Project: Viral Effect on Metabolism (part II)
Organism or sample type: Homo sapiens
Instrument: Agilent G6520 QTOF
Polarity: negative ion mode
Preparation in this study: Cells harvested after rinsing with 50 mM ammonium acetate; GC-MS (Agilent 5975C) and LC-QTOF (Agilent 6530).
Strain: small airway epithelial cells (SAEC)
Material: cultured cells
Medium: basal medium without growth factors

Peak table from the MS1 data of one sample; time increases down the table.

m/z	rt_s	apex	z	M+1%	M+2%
419.244	774	1.2e3	-	-	-
538.324	774	1.1e3	-	-	-
471.263	775	1.7e3	-	-	-
211.066	775	1.1e3	-	-	-
60.994	776	1.8e3	-	-	-
253.070	776	1.7e3	-	-	-
418.249	776	1.6e3	-	-	-
253.020	777	3.7e3	-	-	-
261.126	777	1.5e3	-	-	-
255.027	777	1.3e3	-	-	-
531.297	777	1.3e3	-	-	-
365.113	777	1.2e3	-	-	-
473.280	778	2.7e3	-	-	-
476.332	778	2.5e3	-	-	-
432.265	778	2.1e3	-	-	-
196.993	778	1.5e3	-	-	-
529.289	778	1.5e3	-	-	-
511.295	778	1.4e3	-	-	-
165.022	778	1.4e3	-	-	-
565.314	778	1.1e3	-	-	-
583.346	779	1.3e3	-	-	-
287.044	779	1.3e3	-	-	-
530.302	779	1.3e3	-	-	-
497.278	779	1.2e3	-	-	-
375.183	779	1.2e3	-	-	-
262.076	779	1.1e3	-	-	-
430.251	779	1.1e3	-	-	-
461.282	780	3.5e3	-	-	-
501.262	780	1.1e3	-	-	-
361.188	780	1.1e3	-	-	-
489.283	781	3.5e3	-	-	-
447.272	781	3.2e3	-	-	-
608.383	781	1.6e3	-	-	-
255.023	781	1.4e3	-	-	-
274.053	782	2.1e3	-	-	-
140.942	782	1.2e3	-	-	-
495.271	782	1.2e3	-	-	-
450.308	782	1.2e3	-	-	-
505.274	782	1.1e3	-	-	-
513.287	783	1.3e3	-	-	-
232.922	783	1.2e3	-	-	-
445.274	783	1.2e3	-	-	-
263.102	783	1.1e3	-	-	-
463.284	784	2.1e3	-	-	-
275.106	784	1.6e3	-	-	-
271.084	784	1.3e3	-	-	-
262.073	784	1.1e3	-	-	-
209.979	785	2.4e3	-	-	-
275.951	785	1.8e3	-	-	-
325.019	785	1.8e3	-	-	-
291.928	785	1.2e3	-	-	-
287.048	786	1.7e3	-	-	-
230.992	786	1.5e3	-	-	-
194.005	786	1.4e3	-	-	-
115.003	787	2.5e3	-	-	-
289.966	788	3.4e3	-	-	-
983.996	788	2.3e3	-	-	-
361.003	788	1.8e3	-	-	-
88.041	788	1.7e3	-	-	-
345.932	788	1.2e3	-	-	-
339.023	789	3.2e3	-	-	-
305.939	789	2.6e3	-	-	-
250.030	789	1.3e3	-	-	-
266.004	790	1.8e3	-	-	-
323.047	790	1.7e3	-	-	-
204.004	790	1.4e3	-	-	-
430.981	790	1.3e3	-	-	-
241.967	790	1.3e3	-	-	-
239.968	791	2.7e3	-	-	-
544.051	793	3.7e3	1	22	-
538.044	793	3.6e3	1	19	-
522.069	793	3.1e3	-	-	-
228.045	793	1.4e3	-	-	-
597.982	793	1.2e3	-	-	-
885.067	794	2.3e3	1	41	21
576.003	794	2.3e3	-	-	-
406.966	794	2.1e3	-	-	-
747.040	794	1.8e3	1	25	-
582.007	794	1.7e3	-	-	-
554.017	794	1.4e3	-	-	-
566.035	794	1.3e3	-	-	-
809.150	794	1.2e3	-	-	-
1076.085	794	1.1e3	1	53	-
185.005	795	2.3e3	-	-	-
1038.128	795	2.2e3	1	45	-
1054.102	795	1.7e3	1	44	43
563.036	795	1.6e3	-	-	-
528.078	795	1.2e3	-	-	-
186.004	796	2.9e3	-	-	-
687.106	796	1.6e3	-	-	-
769.025	796	1.3e3	-	-	-
225.991	796	1.1e3	-	-	-
662.332	797	1.5e3	-	-	-
396.076	797	1.3e3	-	-	-
684.082	799	3.2e3	-	-	-
273.993	800	1.8e3	-	-	-
722.040	802	1.7e3	-	-	-
182.044	802	1.3e3	-	-	-
463.283	804	2.3e3	-	-	-
205.055	804	1.3e3	-	-	-
460.307	804	1.1e3	-	-	-
116.999	804	1.1e3	-	-	-
489.280	805	3.8e3	-	-	-
260.881	805	1.4e3	-	-	-
330.983	805	1.3e3	-	-	-
408.280	806	3.1e3	-	-	-
663.357	806	1.6e3	1	48	-
501.268	806	1.2e3	-	-	-
445.272	806	1.2e3	-	-	-
444.250	806	1.2e3	-	-	-
621.348	806	1.1e3	-	-	-
154.915	807	2.8e3	-	-	-
475.298	807	1.6e3	-	-	-
462.277	807	1.4e3	-	-	-
318.148	807	1.3e3	-	-	-
540.307	807	1.2e3	-	-	-
497.278	807	1.2e3	-	-	-
446.251	807	1.2e3	-	-	-
476.332	808	2.4e3	-	-	-
515.293	808	2.1e3	-	-	-
517.288	808	1.7e3	-	-	-
530.306	808	1.4e3	-	-	-
230.995	808	1.4e3	-	-	-
474.266	808	1.3e3	-	-	-
491.272	808	1.2e3	-	-	-
516.290	808	1.2e3	-	-	-
755.457	808	1.1e3	1	42	-
334.143	809	1.4e3	-	-	-
490.290	809	1.4e3	-	-	-
513.287	810	1.7e3	-	-	-
297.201	810	1.1e3	-	-	-
517.284	811	1.8e3	-	-	-
450.314	811	1.6e3	-	-	-
195.036	811	1.3e3	-	-	-
388.136	811	1.2e3	-	-	-
486.248	811	1.1e3	-	-	-
286.046	811	1.1e3	-	-	-
470.254	812	1.9e3	-	-	-
418.253	812	1.8e3	-	-	-
635.358	812	1.8e3	-	-	-
271.019	812	1.8e3	-	-	-
364.237	812	1.6e3	-	-	-
503.277	813	2.2e3	-	-	-
253.070	813	1.5e3	-	-	-
196.993	813	1.4e3	-	-	-
531.290	813	1.1e3	-	-	-
495.271	814	1.1e3	-	-	-
461.286	815	3.2e3	-	-	-
351.094	815	1.6e3	-	-	-
375.181	815	1.2e3	-	-	-
409.279	815	1.1e3	-	-	-
390.132	815	1.1e3	-	-	-
78.959	816	3.0e3	-	-	-
345.087	816	1.5e3	-	-	-
174.955	816	1.4e3	-	-	-
624.404	816	1.2e3	-	-	-
123.993	816	1.2e3	-	-	-
118.953	816	1.1e3	-	-	-
488.283	817	2.4e3	-	-	-
358.112	817	1.5e3	-	-	-
152.014	817	1.2e3	-	-	-
245.109	817	1.1e3	-	-	-
460.299	818	1.5e3	-	-	-
529.284	818	1.4e3	-	-	-
260.008	818	1.3e3	-	-	-
339.033	818	1.3e3	-	-	-
95.962	819	1.9e3	-	-	-
156.942	819	1.2e3	-	-	-
274.053	820	1.9e3	-	-	-
167.036	820	1.7e3	-	-	-
278.049	820	1.2e3	-	-	-
530.297	820	1.2e3	-	-	-
609.355	821	1.7e3	-	-	-
661.369	821	1.2e3	-	-	-
275.105	822	1.5e3	-	-	-
261.127	822	1.5e3	-	-	-
474.271	822	1.4e3	-	-	-
444.245	822	1.4e3	-	-	-
280.982	822	1.3e3	-	-	-
281.245	822	1.1e3	-	-	-
530.965	823	2.5e3	-	-	-
638.952	823	2.3e3	-	-	-
365.111	823	1.2e3	-	-	-
505.270	823	1.1e3	-	-	-
391.248	824	1.9e3	-	-	-
145.097	824	1.5e3	-	-	-
540.313	824	1.2e3	-	-	-
1034.991	824	1.1e3	-	-	-
276.222	824	1.1e3	-	-	-
326.850	825	1.4e3	-	-	-
588.954	826	3.0e3	-	-	-
480.970	826	2.2e3	-	-	-
304.169	826	2.1e3	-	-	-
480.966	827	2.1e3	-	-	-
255.024	827	1.7e3	-	-	-
645.446	827	1.2e3	1	48	40
306.075	827	1.2e3	-	-	-
621.357	827	1.1e3	-	-	-
60.994	828	2.1e3	-	-	-
365.226	828	2.0e3	-	-	-
